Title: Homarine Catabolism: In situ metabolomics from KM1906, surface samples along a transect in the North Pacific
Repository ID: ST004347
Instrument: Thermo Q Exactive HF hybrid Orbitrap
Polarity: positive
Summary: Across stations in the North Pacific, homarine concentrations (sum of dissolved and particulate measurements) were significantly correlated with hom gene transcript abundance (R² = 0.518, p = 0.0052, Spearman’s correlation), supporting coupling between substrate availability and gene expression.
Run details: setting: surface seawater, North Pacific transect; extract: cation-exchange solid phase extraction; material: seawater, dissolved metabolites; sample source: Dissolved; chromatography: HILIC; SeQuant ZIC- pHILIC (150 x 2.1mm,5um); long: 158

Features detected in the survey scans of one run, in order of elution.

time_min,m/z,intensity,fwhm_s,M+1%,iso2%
8.15,94.029,2.0e4,16,-,-
8.15,188.128,1.6e4,24,-,-
8.16,155.107,1.7e4,15,-,-
8.16,164.971,1.6e4,16,-,-
8.18,274.911,2.0e4,54,-,-
8.18,202.108,1.6e4,10,-,-
8.18,296.918,1.6e4,35,-,-
8.18,208.170,1.6e4,9,-,-
8.18,210.930,1.6e4,24,-,-
8.18,212.165,1.5e4,11,-,-
8.20,356.280,1.8e4,31,-,-
8.21,216.066,3.8e4,31,-,-
8.21,142.080,3.7e4,15,-,-
8.21,188.027,3.5e4,91,-,-
8.23,217.061,2.2e4,20,-,-
8.24,315.921,1.8e4,20,-,-
8.24,218.212,1.7e4,27,-,-
8.26,196.081,1.7e4,63,-,-
8.28,102.067,1.7e4,9,-,-
8.29,319.055,2.3e4,50,-,-
8.29,422.870,2.1e4,44,-,-
8.29,122.072,2.1e4,22,-,-
8.29,86.036,2.0e4,20,-,-
8.29,91.051,1.9e4,14,-,-
8.29,253.999,1.8e4,15,-,-
8.29,162.907,1.6e4,42,-,-
8.31,191.111,5.6e4,154,-,-
8.31,191.128,1.9e4,15,-,-
8.31,130.134,1.8e4,25,-,-
8.31,244.093,1.7e4,11,-,-
8.31,268.894,1.5e4,32,-,-
8.32,111.056,5.3e4,39,-,-
8.32,338.870,1.8e4,26,-,-
8.32,251.985,1.7e4,38,-,-
8.32,416.848,1.6e4,34,-,-
8.32,680.482,1.6e4,12,-,-
8.34,164.054,3.4e4,20,-,-
8.34,252.026,2.1e4,31,-,-
8.34,445.166,1.9e4,50,-,-
8.34,106.075,1.7e4,100,-,-
8.35,106.972,1.9e4,26,-,-
8.35,117.066,1.8e4,42,-,-
8.35,285.201,1.6e4,49,-,-
8.37,469.939,2.5e4,26,-,-
8.37,430.025,1.9e4,52,-,-
8.37,110.061,1.7e4,35,-,-
8.37,243.207,1.6e4,56,-,-
8.39,185.092,3.0e4,18,-,-
8.40,142.080,4.8e4,5,-,-
8.42,107.050,2.3e4,29,-,-
8.42,216.107,2.1e4,21,-,-
8.42,228.144,2.1e4,17,-,-
8.42,141.984,1.7e4,42,-,-
8.42,275.929,1.7e4,12,-,-
8.42,174.039,1.7e4,19,-,-
8.42,136.950,1.7e4,9,-,-
8.42,369.135,1.6e4,34,-,-
8.42,249.962,1.5e4,14,-,-
8.42,158.986,1.5e4,56,-,-
8.43,152.057,7.3e4,23,-,-
8.43,218.063,6.8e4,16,-,-
8.43,193.010,6.8e4,15,-,-
8.43,234.918,6.2e4,78,-,-
8.43,221.000,2.1e4,15,-,-
8.43,102.067,1.7e4,40,-,-
8.43,395.920,1.7e4,32,-,-
8.43,209.013,1.6e4,22,-,-
8.45,154.050,6.4e4,23,-,-
8.45,162.113,6.3e4,15,-,-
8.45,156.991,4.2e4,99,-,-
8.45,201.116,1.7e4,12,-,-
8.46,176.039,2.1e4,20,-,-
8.48,154.057,8.0e4,21,-,-
8.48,258.118,4.3e4,16,-,-
8.48,113.033,2.6e4,19,-,-
8.48,331.083,1.9e4,11,-,-
8.48,170.118,1.7e4,43,-,-
8.48,175.108,1.6e4,16,-,-
8.50,235.081,6.0e4,178,-,-
8.50,168.066,5.8e4,17,-,-
8.50,199.018,5.2e4,17,-,-
8.50,144.063,3.1e4,19,-,-
8.50,156.038,2.5e4,21,-,-
8.50,189.066,2.4e4,20,-,-
8.50,224.071,1.8e4,30,-,-
8.50,141.955,1.8e4,11,-,-
8.50,276.128,1.8e4,8,-,-
8.51,156.052,5.4e4,16,-,-
8.51,138.028,4.8e4,17,-,-
8.51,193.095,2.0e4,62,-,-
8.51,222.950,1.6e4,53,-,-
8.53,105.034,1.7e4,95,-,-
8.53,187.127,1.7e4,56,-,-
8.54,164.092,2.3e4,32,-,-
8.56,132.066,1.7e4,20,-,-
8.56,199.054,1.6e4,55,-,-
8.57,140.871,1.8e4,18,-,-
8.59,337.983,4.9e4,23,-,-
8.59,147.973,2.4e4,15,-,-
8.59,134.081,2.1e4,25,-,-
8.59,357.099,1.9e4,67,-,-
8.59,186.186,1.6e4,29,-,-
8.59,164.890,1.6e4,16,-,-
8.60,127.073,8.1e4,115,-,-
8.60,123.085,7.4e4,20,-,-
8.60,123.028,3.5e4,18,-,-
8.60,356.280,2.2e4,61,-,-
8.60,241.960,1.9e4,22,-,-
8.60,432.239,1.8e4,9,-,-
8.60,340.349,1.7e4,37,-,-
8.60,439.892,1.7e4,10,-,-
8.60,227.585,1.7e4,39,-,-
8.60,120.056,1.7e4,11,-,-
8.62,236.149,5.2e4,21,-,-
8.62,167.922,3.8e4,21,-,-
8.62,165.058,2.8e4,15,-,-
8.62,149.971,2.7e4,15,-,-
8.62,142.080,2.4e4,12,-,-
8.62,113.071,2.2e4,59,-,-
8.62,320.845,1.8e4,12,-,-
8.62,142.869,1.7e4,18,-,-
8.64,213.160,1.6e4,24,-,-
8.64,178.108,1.5e4,14,-,-
8.65,165.924,3.7e4,18,-,-
8.65,122.036,3.2e4,18,-,-
8.65,335.986,3.1e4,20,-,-
8.65,164.046,1.8e4,35,-,-
8.68,243.958,1.8e4,21,-,-
8.68,116.127,1.7e4,38,-,-
8.68,275.104,1.6e4,11,-,-
8.70,160.097,6.2e4,20,-,-
8.70,180.102,2.6e4,19,-,-
8.70,142.080,2.5e4,6,-,-
8.70,167.045,2.4e4,19,-,-
8.70,229.031,2.1e4,20,-,-
8.70,166.086,1.7e4,29,-,-
8.71,112.040,9.2e4,20,-,-
8.71,148.097,3.6e4,38,-,-
8.71,129.103,2.6e4,47,-,-
8.71,143.082,2.6e4,30,-,-
8.71,129.066,2.1e4,20,-,-
8.71,166.888,2.0e4,14,-,-
8.71,114.055,1.9e4,21,-,-
8.71,213.094,1.8e4,46,-,-
8.73,166.050,9.2e4,19,-,-
8.73,104.108,3.8e4,50,-,-
8.73,153.091,2.1e4,48,-,-
8.73,169.061,1.8e4,24,-,-
8.73,181.123,1.8e4,22,-,-
8.76,176.140,1.9e4,33,-,-
8.76,322.843,1.6e4,20,-,-
8.76,90.056,1.5e4,8,-,-
8.78,207.049,3.0e4,17,-,-
8.78,182.048,1.7e4,40,-,-
8.79,130.123,1.6e4,34,-,-
8.81,124.040,1.6e4,37,-,-
8.83,125.131,7.6e4,14,-,-
8.83,200.071,1.9e4,9,-,-
8.83,115.051,1.7e4,19,-,-
8.86,79.125,2.3e4,15,-,-
8.87,170.101,4.7e4,16,-,-
8.89,229.082,3.3e4,17,-,-
8.89,210.930,1.8e4,45,-,-
8.90,210.093,1.9e4,14,-,-
8.90,136.039,1.9e4,23,-,-
8.90,680.482,1.8e4,43,-,-
8.92,235.042,4.7e4,17,-,-
8.92,224.128,4.1e4,19,-,-
8.93,120.056,2.7e4,19,-,-
8.93,120.066,2.3e4,25,-,-
8.93,255.021,1.6e4,12,-,-
8.95,84.056,2.8e4,10,-,-
8.95,101.060,2.0e4,82,-,-
8.97,199.127,1.8e4,25,-,-
8.97,319.055,1.7e4,40,-,-
8.97,106.066,1.7e4,8,-,-
8.97,249.962,1.6e4,23,-,-
8.97,164.971,1.6e4,34,-,-
8.98,168.946,7.5e4,35,-,-
8.98,112.062,7.3e4,22,-,-
8.98,183.161,3.1e4,90,-,-
8.98,110.061,1.8e4,36,-,-
8.98,227.582,1.7e4,12,-,-
9.00,146.081,2.4e4,30,-,-
9.00,85.052,2.4e4,18,-,-
9.00,162.907,1.8e4,21,-,-
9.00,381.298,1.5e4,9,-,-
9.00,380.859,1.5e4,7,-,-
9.02,148.112,2.3e4,59,-,-
9.02,109.077,1.8e4,155,-,-
9.02,154.059,1.7e4,26,-,-
9.02,384.359,1.6e4,36,-,-
9.03,137.984,7.5e4,38,-,-
9.03,252.026,2.1e4,22,-,-
9.03,142.080,2.0e4,10,-,-
9.03,186.944,1.9e4,48,-,-
9.03,416.848,1.9e4,38,-,-
9.03,117.139,1.7e4,10,-,-
9.03,187.127,1.6e4,20,-,-
9.05,378.863,3.0e4,36,-,-
